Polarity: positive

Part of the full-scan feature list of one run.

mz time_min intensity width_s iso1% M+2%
139.973 2.71 6.8e0 4 - -
186.957 2.74 2.7e1 15 - -
279.138 2.75 2.2e1 4 - -
143.962 2.76 7.1e0 9 - -
251.072 2.76 6.1e0 3 - -
291.101 2.76 2.0e0 2 - -
145.930 2.77 1.3e1 5 - -
109.986 2.77 2.1e0 5 - -
405.153 2.77 9.1e0 3 - -
142.964 2.77 7.2e0 6 - -
171.030 2.77 4.1e0 3 - -
117.937 2.78 5.5e0 4 - -
158.087 2.79 5.1e0 3 - -
197.918 2.79 4.1e0 4 - -
104.110 2.80 2.0e0 3 - -
102.092 2.81 6.1e0 7 - -
517.213 2.81 2.0e0 5 - -
137.966 2.82 4.2e0 3 - -
417.226 2.82 4.1e0 4 - -
156.976 2.82 5.1e0 7 - -
169.980 2.83 1.0e1 3 - -
145.939 2.84 1.4e1 4 - -
117.970 2.85 4.1e0 7 - -
204.149 2.86 5.1e0 3 - -
157.103 2.86 3.0e0 5 - -
187.027 2.87 2.0e0 4 - -
139.991 2.88 2.0e0 4 - -
100.504 2.89 5.1e0 5 - -
129.954 2.89 3.0e0 3 - -
202.953 2.91 5.1e0 4 - -
186.960 2.92 2.3e1 4 - -
140.972 2.92 4.1e0 2 - -
128.953 2.93 3.6e1 5 - -
112.017 2.93 9.1e0 10 - -
100.510 2.93 9.7e0 6 - -
117.934 2.94 9.1e0 6 - -
317.131 2.95 2.0e0 4 - -
110.018 2.99 8.1e0 4 - -
114.978 2.99 7.1e0 5 - -
111.021 2.99 2.7e1 14 - -
186.959 3.00 2.5e1 3 - -
169.983 3.01 1.1e1 4 - -
499.102 3.01 7.4e0 4 - -
100.506 3.01 4.1e0 3 - -
171.151 3.02 4.1e0 3 - -
141.963 3.03 3.2e1 8 - -
154.996 3.03 9.4e0 4 - -
208.943 3.03 4.1e0 5 - -
201.015 3.03 3.0e0 5 - -
112.017 3.04 1.1e1 4 - -
182.956 3.04 5.1e0 6 - -
115.964 3.04 1.1e1 5 - -
137.961 3.04 4.3e0 4 - -
141.960 3.05 3.8e1 4 - -
158.006 3.06 2.2e1 8 - -
117.942 3.06 6.8e0 3 - -
100.509 3.08 8.1e0 5 - -
253.125 3.09 1.7e1 2 - -
102.015 3.10 1.1e1 4 - -
229.158 3.10 2.6e1 4 - -
102.091 3.11 9.1e0 3 - -
114.971 3.12 1.3e1 17 - -
116.073 3.13 9.1e0 3 - -
159.968 3.13 7.1e0 4 - -
149.033 3.13 4.6e0 5 - -
186.958 3.14 2.8e1 4 - -
111.984 3.14 1.3e1 11 - -
126.965 3.14 5.1e0 5 - -
143.958 3.14 4.6e0 3 - -
229.155 3.15 2.8e1 4 - -
145.926 3.15 9.1e0 4 - -
171.995 3.15 6.9e0 5 - -
142.972 3.15 6.1e0 7 - -
230.164 3.15 3.0e0 4 - -
138.970 3.15 2.0e0 3 - -
137.992 3.17 5.1e0 4 - -
130.062 3.19 9.8e0 4 - -
110.021 3.19 9.1e0 4 - -
139.987 3.20 7.3e0 4 - -
112.015 3.21 1.1e1 6 - -
128.957 3.22 3.6e1 3 - -
111.986 3.23 1.1e1 9 - -
139.030 3.23 6.1e0 4 - -
100.013 3.26 3.0e0 9 - -
110.021 3.26 9.1e0 3 - -
117.934 3.26 8.1e0 7 - -
100.511 3.26 7.1e0 7 - -
171.155 3.26 4.1e0 3 - -
149.026 3.27 5.1e0 5 - -
186.962 3.29 2.8e1 5 - -
159.968 3.29 1.1e1 5 - -
143.034 3.31 3.0e0 4 - -
142.980 3.31 2.0e0 5 - -
261.145 3.33 1.7e1 3 - -
115.972 3.33 1.4e1 3 - -
110.018 3.33 9.1e0 4 - -
186.959 3.35 2.6e1 3 - -
112.014 3.35 1.4e1 3 - -
111.975 3.36 8.1e0 6 - -
599.153 3.37 1.4e1 6 - -
